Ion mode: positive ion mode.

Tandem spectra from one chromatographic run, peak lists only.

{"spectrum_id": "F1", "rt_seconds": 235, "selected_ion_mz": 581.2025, "peak_mz": [151.037, 153.052, 165.085, 167.072, 181.045, 209.081, 323.090, 324.100, 355.118, 385.114, 386.132, 578.331, 579.282, 579.346], "RelativeIntensity": [151, 191, 112, 112, 133, 101, 384, 151, 544, 191, 292, 225, 191, 1000]}

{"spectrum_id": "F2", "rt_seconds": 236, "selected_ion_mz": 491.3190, "peak_mz": [99.045, 123.082, 125.096, 131.088, 172.096, 214.100, 251.121, 289.144, 377.229, 413.325, 420.194, 488.688, 489.247, 491.317], "RelativeIntensity": [38, 44, 36, 43, 45, 32, 37, 37, 32, 33, 37, 34, 89, 1000]}

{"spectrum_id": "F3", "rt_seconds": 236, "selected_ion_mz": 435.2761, "peak_mz": [124.051, 135.086, 167.074, 213.110, 227.127, 229.136, 231.122, 245.138, 319.153, 397.236, 401.216, 415.209, 433.250, 435.271], "RelativeIntensity": [35, 29, 33, 63, 98, 30, 84, 40, 83, 35, 72, 33, 213, 1000]}

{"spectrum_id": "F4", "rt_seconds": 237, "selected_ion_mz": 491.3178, "peak_mz": [95.084, 155.100, 287.080, 333.141, 353.653, 367.256, 398.087, 473.218, 473.258, 475.275, 488.234, 489.247, 489.320, 491.318], "RelativeIntensity": [41, 37, 30, 31, 33, 35, 30, 33, 76, 43, 34, 234, 34, 1000]}

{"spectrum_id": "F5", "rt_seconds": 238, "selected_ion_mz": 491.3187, "peak_mz": [167.068, 192.062, 235.136, 235.181, 267.160, 269.122, 293.175, 360.201, 371.182, 473.264, 477.243, 489.247, 489.288, 491.321], "RelativeIntensity": [66, 50, 53, 51, 53, 57, 51, 56, 55, 53, 69, 182, 147, 1000]}

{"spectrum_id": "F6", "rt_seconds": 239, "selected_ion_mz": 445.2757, "peak_mz": [94.071, 124.045, 129.054, 141.102, 165.055, 189.113, 201.135, 211.174, 212.170, 442.195, 442.221, 443.216, 443.260, 445.275], "RelativeIntensity": [44, 44, 50, 68, 46, 56, 43, 49, 43, 45, 55, 80, 53, 1000]}

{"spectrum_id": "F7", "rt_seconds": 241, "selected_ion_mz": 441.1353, "peak_mz": [125.093, 130.017, 156.011, 175.112, 181.102, 183.101, 268.119, 285.017, 423.126, 425.121, 438.288, 439.226, 439.257, 439.295], "RelativeIntensity": [141, 177, 311, 116, 138, 120, 263, 263, 1000, 177, 163, 150, 125, 116]}

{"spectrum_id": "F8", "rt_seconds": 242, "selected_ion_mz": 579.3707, "peak_mz": [150.062, 165.090, 227.129, 249.143, 263.175, 268.165, 289.177, 335.251, 353.224, 463.269, 576.328, 577.259, 577.329, 579.370], "RelativeIntensity": [61, 53, 53, 56, 58, 52, 63, 60, 56, 60, 82, 75, 211, 1000]}

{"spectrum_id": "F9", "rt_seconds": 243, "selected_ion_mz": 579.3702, "peak_mz": [143.106, 162.074, 234.117, 277.147, 337.204, 338.213, 369.223, 375.183, 437.249, 463.267, 563.278, 576.349, 577.333, 579.366], "RelativeIntensity": [92, 40, 50, 66, 56, 45, 64, 43, 45, 64, 42, 66, 284, 1000]}

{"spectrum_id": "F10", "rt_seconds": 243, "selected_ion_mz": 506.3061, "peak_mz": [109.064, 227.117, 251.123, 306.093, 314.175, 327.153, 389.200, 471.289, 503.215, 503.283, 503.304, 504.221, 504.310, 506.301], "RelativeIntensity": [536, 634, 500, 463, 585, 439, 512, 524, 488, 914, 914, 646, 902, 1000]}

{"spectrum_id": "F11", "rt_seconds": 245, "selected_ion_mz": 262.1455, "peak_mz": [107.077, 143.083, 161.130, 169.116, 181.073, 199.158, 217.146, 218.122, 221.110, 224.096, 243.024, 248.117, 254.180, 262.145], "RelativeIntensity": [64, 87, 74, 77, 77, 72, 69, 66, 79, 72, 72, 77, 72, 1000]}

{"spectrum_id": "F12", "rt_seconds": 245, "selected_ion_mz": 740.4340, "peak_mz": [125.001, 131.088, 158.102, 184.073, 185.077, 186.074, 235.073, 307.150, 383.250, 608.278, 722.439, 737.334, 737.427, 740.427], "RelativeIntensity": [86, 72, 74, 1000, 138, 95, 62, 71, 69, 76, 65, 74, 97, 258]}

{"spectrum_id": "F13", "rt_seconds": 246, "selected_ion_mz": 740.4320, "peak_mz": [153.056, 184.074, 219.106, 227.127, 235.090, 249.085, 381.186, 471.190, 594.348, 597.179, 723.438, 738.355, 738.420, 740.437], "RelativeIntensity": [139, 1000, 70, 70, 125, 72, 139, 104, 76, 74, 102, 80, 96, 624]}

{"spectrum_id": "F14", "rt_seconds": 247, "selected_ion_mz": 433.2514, "peak_mz": [125.095, 126.101, 135.086, 171.101, 189.113, 227.127, 228.132, 245.139, 246.140, 397.224, 415.234, 416.230, 431.233, 433.253], "RelativeIntensity": [185, 47, 49, 120, 229, 566, 89, 1000, 88, 241, 479, 49, 99, 277]}

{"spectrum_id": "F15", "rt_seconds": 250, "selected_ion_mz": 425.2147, "peak_mz": [95.091, 123.077, 139.104, 149.131, 191.155, 209.147, 235.127, 243.129, 268.147, 279.165, 311.158, 331.187, 423.236, 425.215], "RelativeIntensity": [101, 112, 117, 85, 80, 105, 130, 94, 101, 85, 94, 82, 192, 1000]}

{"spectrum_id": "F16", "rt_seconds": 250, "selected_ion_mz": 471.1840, "peak_mz": [163.073, 173.079, 197.137, 245.062, 246.072, 259.098, 263.084, 301.097, 302.099, 355.115, 435.268, 468.267, 469.226, 471.188], "RelativeIntensity": [113, 121, 105, 168, 124, 145, 174, 311, 108, 105, 213, 116, 145, 1000]}

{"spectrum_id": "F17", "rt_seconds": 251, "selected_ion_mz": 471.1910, "peak_mz": [95.086, 106.079, 123.085, 151.108, 263.079, 264.083, 301.094, 319.107, 407.279, 455.230, 468.171, 468.258, 469.203, 471.187], "RelativeIntensity": [155, 115, 117, 140, 201, 142, 153, 140, 122, 211, 135, 137, 125, 1000]}

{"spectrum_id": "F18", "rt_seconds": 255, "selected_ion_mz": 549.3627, "peak_mz": [184.071, 237.161, 283.159, 353.161, 359.146, 389.189, 430.267, 449.246, 531.302, 532.300, 546.282, 547.282, 547.324, 549.361], "RelativeIntensity": [91, 39, 39, 43, 62, 39, 34, 47, 49, 33, 53, 99, 128, 1000]}

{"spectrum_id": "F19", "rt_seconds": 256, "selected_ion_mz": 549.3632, "peak_mz": [117.087, 184.076, 223.097, 249.146, 250.144, 359.148, 360.149, 371.152, 435.258, 491.264, 547.200, 547.301, 547.359, 549.362], "RelativeIntensity": [22, 65, 24, 24, 22, 50, 24, 23, 25, 26, 30, 122, 113, 1000]}

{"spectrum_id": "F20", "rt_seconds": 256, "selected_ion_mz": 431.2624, "peak_mz": [97.096, 119.091, 125.104, 148.059, 213.105, 240.084, 247.093, 319.192, 353.106, 395.278, 413.232, 429.223, 429.253, 431.260], "RelativeIntensity": [47, 36, 37, 42, 34, 34, 41, 62, 39, 65, 39, 68, 89, 1000]}

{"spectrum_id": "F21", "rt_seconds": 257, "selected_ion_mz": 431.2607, "peak_mz": [125.043, 125.095, 197.057, 227.128, 233.136, 235.109, 319.182, 358.159, 388.297, 393.269, 395.284, 429.187, 429.247, 431.261], "RelativeIntensity": [42, 77, 39, 56, 50, 38, 45, 52, 39, 42, 53, 41, 103, 1000]}

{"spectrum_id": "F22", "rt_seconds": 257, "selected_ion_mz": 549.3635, "peak_mz": [109.068, 184.074, 285.170, 333.167, 359.145, 361.205, 407.218, 409.211, 490.282, 547.255, 547.295, 547.322, 547.363, 549.364], "RelativeIntensity": [53, 86, 55, 54, 82, 51, 59, 48, 56, 89, 120, 109, 121, 1000]}

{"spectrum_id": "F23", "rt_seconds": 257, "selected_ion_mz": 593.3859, "peak_mz": [121.067, 125.098, 213.119, 227.126, 267.150, 277.178, 308.186, 352.181, 377.219, 590.299, 590.347, 591.320, 591.340, 593.391], "RelativeIntensity": [45, 50, 46, 41, 65, 57, 44, 53, 50, 101, 55, 184, 197, 1000]}

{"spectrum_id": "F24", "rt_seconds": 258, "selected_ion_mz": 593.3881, "peak_mz": [143.105, 151.078, 191.108, 227.139, 343.191, 351.215, 387.211, 393.235, 581.258, 590.310, 590.376, 591.316, 591.382, 593.388], "RelativeIntensity": [39, 55, 41, 47, 41, 71, 43, 43, 35, 38, 54, 186, 54, 1000]}

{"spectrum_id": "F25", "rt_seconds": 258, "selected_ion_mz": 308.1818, "peak_mz": [83.087, 99.079, 123.080, 133.094, 135.076, 152.108, 163.102, 180.136, 191.041, 205.120, 210.091, 270.104, 289.174, 308.186], "RelativeIntensity": [90, 128, 100, 90, 130, 85, 108, 90, 85, 105, 103, 90, 88, 1000]}

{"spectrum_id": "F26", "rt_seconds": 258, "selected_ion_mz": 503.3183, "peak_mz": [110.057, 195.092, 217.144, 219.116, 233.087, 233.151, 233.181, 305.137, 340.080, 448.314, 501.248, 501.288, 501.323, 503.317], "RelativeIntensity": [43, 47, 44, 43, 43, 48, 43, 46, 48, 44, 69, 120, 105, 1000]}

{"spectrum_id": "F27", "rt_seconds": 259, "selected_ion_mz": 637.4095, "peak_mz": [165.092, 172.066, 243.187, 283.157, 319.192, 330.167, 355.154, 499.273, 545.070, 634.355, 635.274, 635.375, 635.870, 637.413], "RelativeIntensity": [110, 88, 115, 105, 88, 88, 140, 85, 100, 128, 138, 702, 108, 1000]}

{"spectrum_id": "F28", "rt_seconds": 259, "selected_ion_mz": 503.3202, "peak_mz": [81.036, 123.044, 225.154, 227.131, 245.146, 257.142, 331.154, 337.169, 468.273, 487.294, 501.185, 501.282, 501.321, 503.318], "RelativeIntensity": [34, 42, 36, 45, 59, 37, 59, 43, 35, 39, 59, 105, 49, 1000]}

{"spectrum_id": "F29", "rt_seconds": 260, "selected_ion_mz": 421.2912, "peak_mz": [123.041, 144.058, 167.107, 171.106, 181.124, 193.064, 204.061, 333.185, 361.239, 401.225, 403.275, 419.245, 419.276, 421.290], "RelativeIntensity": [136, 64, 74, 70, 66, 72, 66, 66, 95, 122, 200, 406, 773, 1000]}

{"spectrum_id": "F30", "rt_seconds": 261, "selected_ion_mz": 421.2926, "peak_mz": [130.067, 145.114, 149.082, 182.048, 189.088, 203.069, 232.087, 249.155, 271.028, 401.260, 403.288, 419.228, 419.278, 421.291], "RelativeIntensity": [56, 58, 62, 54, 48, 58, 49, 58, 61, 116, 129, 246, 472, 1000]}

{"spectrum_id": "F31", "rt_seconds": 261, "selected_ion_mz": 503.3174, "peak_mz": [97.098, 148.088, 193.126, 227.130, 245.135, 359.201, 453.187, 485.244, 487.279, 500.321, 501.079, 501.275, 501.325, 503.318], "RelativeIntensity": [65, 49, 52, 59, 145, 57, 55, 55, 84, 53, 53, 76, 51, 1000]}

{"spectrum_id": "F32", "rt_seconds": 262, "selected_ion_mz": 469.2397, "peak_mz": [99.044, 125.096, 133.100, 137.094, 165.075, 175.112, 189.118, 245.069, 263.081, 451.272, 466.251, 467.222, 467.253, 469.242], "RelativeIntensity": [158, 230, 151, 142, 115, 124, 130, 155, 115, 121, 158, 170, 288, 1000]}

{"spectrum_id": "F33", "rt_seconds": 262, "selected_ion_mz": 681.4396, "peak_mz": [141.093, 183.134, 245.151, 284.063, 306.144, 334.177, 353.222, 370.243, 474.168, 667.657, 678.351, 678.398, 679.398, 681.443], "RelativeIntensity": [119, 92, 92, 92, 84, 84, 119, 111, 90, 87, 198, 166, 293, 1000]}

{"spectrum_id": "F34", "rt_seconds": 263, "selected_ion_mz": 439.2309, "peak_mz": [227.131, 233.081, 251.151, 267.158, 278.212, 406.293, 423.267, 428.762, 436.277, 437.208, 437.251, 437.280, 437.334, 439.230], "RelativeIntensity": [66, 63, 59, 59, 55, 52, 69, 52, 166, 66, 171, 207, 60, 1000]}

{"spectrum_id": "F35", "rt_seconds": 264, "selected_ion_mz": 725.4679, "peak_mz": [127.074, 145.099, 157.102, 184.074, 190.126, 194.098, 281.138, 377.175, 705.327, 706.381, 722.414, 723.392, 723.443, 725.462], "RelativeIntensity": [195, 150, 120, 174, 126, 123, 117, 144, 129, 120, 345, 366, 162, 1000]}

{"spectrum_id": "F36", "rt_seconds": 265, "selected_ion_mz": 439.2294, "peak_mz": [95.086, 121.099, 246.147, 249.112, 268.098, 279.161, 294.117, 312.127, 421.255, 423.118, 436.277, 437.219, 437.283, 439.229], "RelativeIntensity": [29, 31, 36, 30, 30, 32, 75, 80, 43, 52, 115, 88, 57, 1000]}

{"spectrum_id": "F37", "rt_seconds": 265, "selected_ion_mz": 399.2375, "peak_mz": [109.103, 137.095, 173.170, 177.093, 189.115, 209.121, 211.133, 227.128, 357.218, 363.214, 363.253, 397.184, 397.309, 399.234], "RelativeIntensity": [156, 118, 118, 163, 156, 198, 246, 201, 141, 147, 176, 134, 153, 1000]}

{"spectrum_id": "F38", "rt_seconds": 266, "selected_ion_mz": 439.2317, "peak_mz": [99.043, 127.112, 198.084, 230.105, 264.153, 267.120, 268.130, 294.120, 366.088, 421.263, 423.259, 436.276, 437.267, 439.231], "RelativeIntensity": [30, 33, 32, 33, 28, 63, 33, 28, 31, 53, 33, 104, 71, 1000]}

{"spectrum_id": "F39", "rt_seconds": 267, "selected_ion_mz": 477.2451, "peak_mz": [165.092, 187.095, 229.153, 270.184, 277.189, 324.248, 433.171, 443.297, 456.238, 458.249, 474.265, 475.265, 475.298, 477.244], "RelativeIntensity": [228, 199, 233, 184, 277, 243, 180, 184, 248, 175, 320, 1000, 578, 951]}

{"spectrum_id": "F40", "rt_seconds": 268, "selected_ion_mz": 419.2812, "peak_mz": [109.103, 147.120, 227.125, 229.148, 233.112, 245.139, 271.089, 359.219, 361.236, 399.236, 401.278, 417.228, 417.256, 419.278], "RelativeIntensity": [136, 86, 200, 88, 79, 111, 75, 66, 190, 181, 79, 170, 345, 1000]}

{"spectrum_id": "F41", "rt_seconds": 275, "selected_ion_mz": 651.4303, "peak_mz": [123.041, 125.096, 181.121, 183.104, 365.144, 435.204, 507.255, 630.299, 631.341, 648.331, 649.283, 649.350, 649.409, 651.426], "RelativeIntensity": [53, 56, 91, 63, 53, 45, 50, 56, 66, 61, 50, 197, 93, 1000]}

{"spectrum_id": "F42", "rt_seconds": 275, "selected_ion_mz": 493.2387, "peak_mz": [127.079, 143.110, 192.128, 201.128, 223.171, 245.135, 249.114, 256.156, 307.185, 319.131, 425.082, 476.275, 491.295, 493.241], "RelativeIntensity": [54, 53, 56, 67, 69, 79, 84, 54, 70, 59, 57, 57, 328, 1000]}

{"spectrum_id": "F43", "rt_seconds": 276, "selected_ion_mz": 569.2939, "peak_mz": [125.099, 143.106, 149.093, 179.105, 219.102, 225.119, 278.185, 395.200, 523.715, 566.375, 567.202, 567.314, 567.365, 569.291], "RelativeIntensity": [123, 96, 104, 88, 158, 83, 90, 137, 96, 375, 83, 379, 183, 1000]}

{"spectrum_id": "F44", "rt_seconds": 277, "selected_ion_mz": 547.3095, "peak_mz": [93.069, 157.087, 171.105, 175.098, 190.115, 227.127, 341.198, 359.209, 369.230, 373.225, 401.217, 511.298, 529.308, 545.329], "RelativeIntensity": [480, 369, 439, 348, 318, 1000, 308, 717, 409, 500, 621, 525, 990, 904]}

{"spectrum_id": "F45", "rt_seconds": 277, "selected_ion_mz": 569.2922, "peak_mz": [99.041, 153.091, 195.099, 211.092, 219.095, 245.137, 381.192, 535.326, 553.258, 566.322, 566.373, 567.272, 567.320, 569.293], "RelativeIntensity": [61, 54, 58, 72, 61, 61, 60, 56, 65, 57, 161, 62, 101, 1000]}

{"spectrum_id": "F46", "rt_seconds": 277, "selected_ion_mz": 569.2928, "peak_mz": [99.041, 101.059, 107.087, 193.118, 215.102, 227.129, 297.144, 395.202, 566.284, 566.321, 566.365, 567.304, 567.380, 569.295], "RelativeIntensity": [90, 64, 56, 57, 59, 56, 68, 57, 80, 62, 65, 219, 75, 1000]}

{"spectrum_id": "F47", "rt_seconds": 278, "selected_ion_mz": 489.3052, "peak_mz": [195.101, 199.057, 208.113, 211.135, 227.128, 319.262, 385.242, 399.167, 439.297, 452.337, 487.225, 487.274, 487.334, 489.303], "RelativeIntensity": [51, 59, 55, 57, 48, 44, 45, 68, 47, 47, 53, 95, 48, 1000]}

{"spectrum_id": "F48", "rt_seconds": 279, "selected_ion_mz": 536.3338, "peak_mz": [177.056, 181.124, 184.072, 245.145, 333.164, 354.151, 393.242, 518.321, 519.331, 533.267, 533.308, 534.321, 534.352, 536.326], "RelativeIntensity": [128, 105, 1000, 105, 144, 109, 100, 542, 279, 133, 542, 365, 430, 523]}

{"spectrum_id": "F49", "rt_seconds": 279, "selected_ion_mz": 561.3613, "peak_mz": [95.086, 137.100, 143.106, 149.115, 243.124, 249.145, 305.165, 405.240, 431.698, 500.274, 543.318, 559.321, 559.403, 561.361], "RelativeIntensity": [65, 40, 35, 35, 36, 41, 44, 35, 41, 36, 55, 153, 40, 1000]}

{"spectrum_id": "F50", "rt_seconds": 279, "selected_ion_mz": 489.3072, "peak_mz": [121.100, 149.097, 171.114, 197.052, 199.142, 231.109, 251.129, 374.246, 397.150, 408.211, 411.700, 429.273, 486.285, 489.302], "RelativeIntensity": [78, 86, 61, 55, 52, 74, 51, 57, 52, 67, 61, 115, 54, 1000]}

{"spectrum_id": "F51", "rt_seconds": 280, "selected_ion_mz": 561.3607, "peak_mz": [101.059, 312.150, 335.177, 335.216, 369.220, 387.243, 399.202, 541.298, 542.309, 558.318, 558.402, 559.254, 559.324, 561.356], "RelativeIntensity": [42, 34, 46, 52, 39, 34, 34, 96, 38, 49, 46, 37, 223, 1000]}

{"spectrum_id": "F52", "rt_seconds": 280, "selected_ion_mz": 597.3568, "peak_mz": [127.110, 139.074, 149.099, 171.099, 227.132, 245.143, 268.172, 363.169, 409.251, 593.333, 594.349, 595.258, 595.340, 597.355], "RelativeIntensity": [100, 121, 129, 103, 124, 116, 108, 108, 116, 111, 362, 235, 620, 1000]}

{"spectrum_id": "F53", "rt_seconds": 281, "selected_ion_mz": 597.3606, "peak_mz": [167.105, 197.076, 241.161, 267.119, 281.142, 307.101, 437.271, 541.290, 594.320, 594.361, 595.278, 595.350, 595.400, 597.352], "RelativeIntensity": [169, 161, 123, 130, 125, 110, 112, 112, 192, 164, 120, 596, 158, 1000]}

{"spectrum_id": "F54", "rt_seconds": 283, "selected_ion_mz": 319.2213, "peak_mz": [107.086, 153.033, 155.105, 198.074, 201.076, 217.157, 247.038, 247.091, 250.145, 273.116, 273.142, 299.219, 317.215, 319.226], "RelativeIntensity": [123, 73, 105, 68, 59, 87, 87, 73, 71, 75, 73, 96, 114, 1000]}

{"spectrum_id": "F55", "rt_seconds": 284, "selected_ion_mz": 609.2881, "peak_mz": [143.103, 149.097, 153.089, 263.078, 335.159, 351.221, 423.196, 433.261, 445.323, 606.362, 607.305, 607.336, 607.393, 609.289], "RelativeIntensity": [70, 85, 78, 88, 70, 67, 102, 62, 62, 91, 303, 211, 99, 1000]}

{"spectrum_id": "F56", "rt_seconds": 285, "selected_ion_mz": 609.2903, "peak_mz": [125.097, 151.110, 209.102, 211.093, 297.205, 323.224, 387.241, 423.185, 588.341, 606.372, 607.263, 607.319, 607.347, 609.288], "RelativeIntensity": [52, 38, 48, 43, 38, 45, 52, 39, 42, 58, 40, 201, 228, 1000]}

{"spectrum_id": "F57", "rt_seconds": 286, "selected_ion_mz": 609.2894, "peak_mz": [135.078, 227.126, 239.133, 283.154, 321.174, 421.185, 579.319, 591.368, 593.329, 606.334, 606.409, 607.316, 607.384, 609.288], "RelativeIntensity": [49, 134, 54, 52, 50, 53, 53, 56, 80, 85, 71, 261, 155, 1000]}

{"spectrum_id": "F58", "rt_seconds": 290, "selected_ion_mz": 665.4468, "peak_mz": [99.044, 167.107, 184.076, 221.153, 395.172, 423.200, 475.256, 477.252, 646.343, 662.413, 663.334, 663.404, 663.466, 665.445], "RelativeIntensity": [30, 36, 27, 39, 27, 31, 33, 27, 30, 46, 73, 42, 30, 1000]}

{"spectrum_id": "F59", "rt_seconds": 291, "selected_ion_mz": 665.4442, "peak_mz": [189.126, 245.137, 265.135, 305.090, 333.184, 349.199, 441.264, 535.326, 622.037, 649.379, 662.370, 663.336, 663.401, 665.449], "RelativeIntensity": [31, 27, 32, 27, 41, 26, 28, 28, 28, 26, 34, 86, 101, 1000]}

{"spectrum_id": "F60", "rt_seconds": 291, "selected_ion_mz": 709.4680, "peak_mz": [121.102, 125.098, 167.106, 245.070, 325.184, 401.189, 469.228, 505.251, 513.234, 555.697, 706.344, 707.361, 707.392, 709.470], "RelativeIntensity": [44, 49, 42, 39, 42, 60, 41, 44, 39, 40, 64, 43, 77, 1000]}

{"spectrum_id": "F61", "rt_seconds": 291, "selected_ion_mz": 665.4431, "peak_mz": [184.079, 207.053, 252.141, 255.170, 293.212, 333.200, 335.217, 629.314, 644.384, 662.272, 662.389, 663.335, 663.409, 665.446], "RelativeIntensity": [35, 30, 36, 29, 29, 34, 49, 40, 32, 37, 32, 87, 126, 1000]}

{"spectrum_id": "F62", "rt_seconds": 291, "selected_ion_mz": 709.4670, "peak_mz": [125.001, 153.093, 176.040, 184.073, 213.117, 269.157, 325.162, 351.216, 353.197, 491.252, 498.284, 663.481, 707.377, 709.468], "RelativeIntensity": [43, 43, 42, 55, 65, 56, 43, 46, 48, 43, 41, 43, 104, 1000]}

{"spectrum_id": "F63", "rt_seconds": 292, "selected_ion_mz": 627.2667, "peak_mz": [213.112, 227.128, 245.068, 263.081, 439.154, 457.175, 623.030, 623.429, 624.040, 624.423, 625.037, 625.323, 625.391, 627.269], "RelativeIntensity": [217, 495, 174, 171, 238, 265, 166, 275, 1000, 246, 166, 655, 201, 998]}

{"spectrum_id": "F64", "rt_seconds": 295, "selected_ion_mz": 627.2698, "peak_mz": [83.047, 210.091, 227.127, 245.071, 439.174, 471.189, 594.381, 609.346, 624.036, 624.304, 624.384, 625.306, 625.352, 627.276], "RelativeIntensity": [128, 112, 267, 112, 170, 141, 119, 150, 762, 1000, 135, 417, 294, 594]}

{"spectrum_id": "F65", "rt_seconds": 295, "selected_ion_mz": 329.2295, "peak_mz": [81.070, 120.074, 130.069, 138.102, 141.134, 153.124, 180.095, 239.185, 292.023, 294.217, 309.240, 313.660, 318.685, 329.226], "RelativeIntensity": [96, 93, 81, 93, 84, 79, 84, 84, 79, 132, 110, 87, 79, 1000]}

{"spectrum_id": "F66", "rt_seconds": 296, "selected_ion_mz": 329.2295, "peak_mz": [85.053, 125.094, 126.120, 169.122, 193.137, 223.135, 225.123, 231.146, 275.020, 281.058, 308.667, 311.241, 313.191, 329.229], "RelativeIntensity": [75, 140, 87, 75, 75, 98, 73, 84, 75, 98, 89, 95, 78, 1000]}

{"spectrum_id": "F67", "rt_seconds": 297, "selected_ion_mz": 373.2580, "peak_mz": [98.978, 119.087, 123.118, 187.117, 205.202, 233.183, 307.163, 331.693, 348.012, 364.242, 369.359, 371.186, 371.278, 373.256], "RelativeIntensity": [85, 70, 95, 83, 75, 70, 78, 85, 73, 80, 107, 97, 137, 1000]}

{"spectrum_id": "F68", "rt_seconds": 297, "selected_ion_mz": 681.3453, "peak_mz": [109.056, 161.099, 175.110, 184.076, 249.112, 268.182, 283.163, 437.228, 494.238, 678.380, 678.430, 679.332, 679.419, 681.345], "RelativeIntensity": [112, 157, 157, 137, 132, 126, 126, 120, 151, 148, 252, 487, 378, 1000]}

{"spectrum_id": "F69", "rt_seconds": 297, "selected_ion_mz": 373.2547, "peak_mz": [159.044, 179.143, 201.045, 212.936, 213.082, 239.066, 343.096, 349.026, 352.230, 354.263, 357.198, 362.135, 371.168, 373.255], "RelativeIntensity": [78, 89, 70, 73, 111, 81, 92, 78, 81, 81, 92, 89, 78, 1000]}

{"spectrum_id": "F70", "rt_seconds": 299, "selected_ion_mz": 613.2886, "peak_mz": [141.069, 147.081, 167.067, 227.128, 228.063, 245.072, 301.095, 425.189, 453.167, 610.327, 610.401, 611.327, 611.381, 613.289], "RelativeIntensity": [93, 86, 95, 144, 115, 102, 112, 179, 78, 117, 107, 379, 83, 1000]}

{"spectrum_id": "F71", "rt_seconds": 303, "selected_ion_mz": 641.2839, "peak_mz": [213.111, 227.058, 227.130, 245.070, 263.081, 343.140, 415.165, 437.213, 453.181, 454.184, 471.197, 638.367, 639.342, 641.280], "RelativeIntensity": [94, 267, 406, 325, 215, 80, 94, 114, 229, 99, 96, 89, 366, 1000]}

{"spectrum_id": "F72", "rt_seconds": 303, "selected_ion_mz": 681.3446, "peak_mz": [177.053, 184.068, 187.110, 231.056, 369.202, 371.195, 397.225, 437.199, 493.243, 523.280, 679.334, 679.400, 679.455, 681.344], "RelativeIntensity": [252, 191, 133, 89, 97, 107, 91, 199, 165, 87, 223, 246, 610, 1000]}

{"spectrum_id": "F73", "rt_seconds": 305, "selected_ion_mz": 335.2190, "peak_mz": [105.071, 137.134, 151.093, 151.112, 151.972, 157.104, 186.085, 190.159, 238.086, 320.190, 326.657, 332.228, 333.203, 335.221], "RelativeIntensity": [72, 40, 38, 51, 50, 39, 40, 40, 49, 39, 38, 41, 73, 1000]}

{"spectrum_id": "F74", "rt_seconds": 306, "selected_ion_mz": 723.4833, "peak_mz": [184.072, 257.118, 271.180, 335.182, 349.190, 409.214, 477.690, 489.314, 535.272, 705.399, 714.831, 720.406, 721.438, 723.487], "RelativeIntensity": [90, 26, 23, 27, 42, 40, 27, 27, 26, 26, 27, 47, 94, 1000]}

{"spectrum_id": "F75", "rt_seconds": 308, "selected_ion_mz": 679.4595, "peak_mz": [125.095, 184.076, 379.190, 493.241, 642.354, 643.338, 661.393, 676.364, 676.411, 676.502, 677.335, 677.388, 677.492, 679.461], "RelativeIntensity": [8, 11, 7, 10, 9, 7, 7, 9, 8, 13, 18, 21, 12, 1000]}

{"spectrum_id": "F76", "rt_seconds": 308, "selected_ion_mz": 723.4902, "peak_mz": [135.075, 167.107, 184.071, 227.131, 245.137, 413.258, 415.263, 423.209, 550.286, 720.351, 720.420, 721.350, 721.419, 723.485], "RelativeIntensity": [30, 41, 25, 43, 24, 34, 24, 27, 29, 25, 65, 30, 41, 1000]}

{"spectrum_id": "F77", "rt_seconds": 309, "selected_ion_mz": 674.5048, "peak_mz": [117.087, 121.040, 131.072, 181.123, 184.076, 193.163, 233.175, 360.145, 435.242, 453.237, 657.485, 658.479, 671.415, 674.503], "RelativeIntensity": [164, 137, 268, 151, 144, 134, 201, 151, 207, 164, 217, 194, 237, 1000]}

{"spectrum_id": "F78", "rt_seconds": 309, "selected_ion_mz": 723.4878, "peak_mz": [149.092, 184.073, 187.118, 193.126, 373.218, 407.239, 612.359, 705.402, 719.441, 720.227, 720.421, 721.344, 721.411, 723.487], "RelativeIntensity": [64, 127, 35, 33, 37, 59, 35, 43, 36, 35, 46, 53, 128, 1000]}

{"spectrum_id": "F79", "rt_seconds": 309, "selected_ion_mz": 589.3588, "peak_mz": [227.130, 385.221, 401.249, 415.230, 429.249, 545.381, 553.341, 554.335, 569.333, 571.353, 587.249, 587.332, 587.370, 589.351], "RelativeIntensity": [802, 385, 369, 610, 519, 358, 417, 374, 604, 1000, 369, 663, 754, 797]}

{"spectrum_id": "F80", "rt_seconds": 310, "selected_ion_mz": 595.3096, "peak_mz": [125.098, 267.154, 287.196, 335.225, 357.217, 363.022, 367.208, 383.243, 407.201, 437.225, 561.305, 592.363, 593.323, 595.311], "RelativeIntensity": [81, 93, 74, 72, 78, 76, 83, 72, 110, 87, 70, 301, 494, 1000]}

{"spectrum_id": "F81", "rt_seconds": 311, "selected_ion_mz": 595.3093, "peak_mz": [101.059, 183.103, 227.129, 227.160, 279.158, 291.157, 385.225, 407.206, 437.211, 439.241, 592.305, 592.377, 593.328, 595.312], "RelativeIntensity": [31, 32, 84, 37, 38, 39, 47, 51, 58, 35, 52, 147, 230, 1000]}

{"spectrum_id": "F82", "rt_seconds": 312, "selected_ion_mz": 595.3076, "peak_mz": [189.091, 211.092, 227.170, 281.139, 349.199, 407.198, 408.215, 421.224, 423.193, 559.366, 592.307, 592.368, 593.330, 595.311], "RelativeIntensity": [50, 60, 37, 37, 34, 101, 36, 68, 49, 43, 39, 49, 194, 1000]}

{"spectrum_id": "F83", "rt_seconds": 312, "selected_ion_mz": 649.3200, "peak_mz": [119.082, 145.099, 201.128, 331.187, 337.189, 378.888, 452.323, 461.217, 533.306, 613.360, 646.396, 647.321, 647.398, 649.317], "RelativeIntensity": [110, 105, 117, 100, 107, 105, 107, 157, 112, 107, 112, 208, 356, 1000]}

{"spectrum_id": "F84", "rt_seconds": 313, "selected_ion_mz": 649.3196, "peak_mz": [227.133, 335.218, 347.181, 422.213, 461.214, 475.229, 476.274, 551.325, 589.397, 613.330, 646.379, 647.349, 647.401, 649.320], "RelativeIntensity": [55, 160, 37, 37, 40, 38, 47, 45, 38, 66, 66, 125, 132, 1000]}

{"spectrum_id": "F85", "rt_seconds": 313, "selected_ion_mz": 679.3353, "peak_mz": [95.091, 184.075, 227.120, 323.201, 323.234, 491.227, 641.339, 662.484, 676.380, 676.438, 677.314, 677.384, 677.444, 679.332], "RelativeIntensity": [93, 435, 114, 105, 103, 96, 91, 96, 128, 118, 118, 164, 670, 1000]}

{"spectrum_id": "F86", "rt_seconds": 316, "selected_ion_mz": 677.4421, "peak_mz": [117.092, 184.075, 191.143, 227.131, 277.014, 291.159, 299.152, 639.400, 658.404, 674.376, 674.436, 675.371, 675.411, 677.446], "RelativeIntensity": [47, 118, 47, 49, 46, 64, 60, 47, 54, 93, 54, 115, 78, 1000]}

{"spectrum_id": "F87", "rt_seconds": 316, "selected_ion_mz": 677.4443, "peak_mz": [184.075, 207.091, 239.127, 245.126, 257.160, 323.159, 363.241, 501.333, 599.324, 657.356, 659.425, 674.402, 675.368, 677.447], "RelativeIntensity": [81, 44, 46, 42, 52, 39, 42, 41, 42, 53, 45, 58, 104, 1000]}

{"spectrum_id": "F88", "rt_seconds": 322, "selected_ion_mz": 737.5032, "peak_mz": [145.108, 184.073, 245.067, 313.247, 349.234, 369.224, 373.218, 397.205, 427.206, 655.277, 734.419, 735.361, 735.407, 737.501], "RelativeIntensity": [20, 27, 21, 23, 24, 24, 20, 20, 22, 23, 41, 28, 34, 1000]}

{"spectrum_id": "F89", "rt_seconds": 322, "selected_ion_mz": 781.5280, "peak_mz": [146.068, 184.072, 187.072, 187.109, 293.212, 303.153, 307.146, 321.189, 362.246, 389.269, 777.442, 777.584, 779.409, 781.526], "RelativeIntensity": [30, 81, 29, 65, 44, 31, 35, 49, 32, 43, 35, 31, 86, 1000]}

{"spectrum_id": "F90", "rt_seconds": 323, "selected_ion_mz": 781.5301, "peak_mz": [93.070, 140.113, 184.072, 229.150, 270.230, 283.183, 385.186, 564.210, 777.363, 777.533, 778.417, 779.352, 779.416, 781.525], "RelativeIntensity": [26, 23, 27, 24, 27, 31, 25, 25, 63, 25, 37, 30, 60, 1000]}

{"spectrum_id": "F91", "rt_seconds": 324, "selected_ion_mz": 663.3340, "peak_mz": [135.116, 227.130, 228.129, 249.113, 373.216, 437.220, 456.269, 458.316, 475.228, 625.349, 625.400, 647.359, 661.391, 663.339], "RelativeIntensity": [32, 74, 40, 50, 32, 159, 35, 37, 101, 41, 36, 36, 102, 1000]}
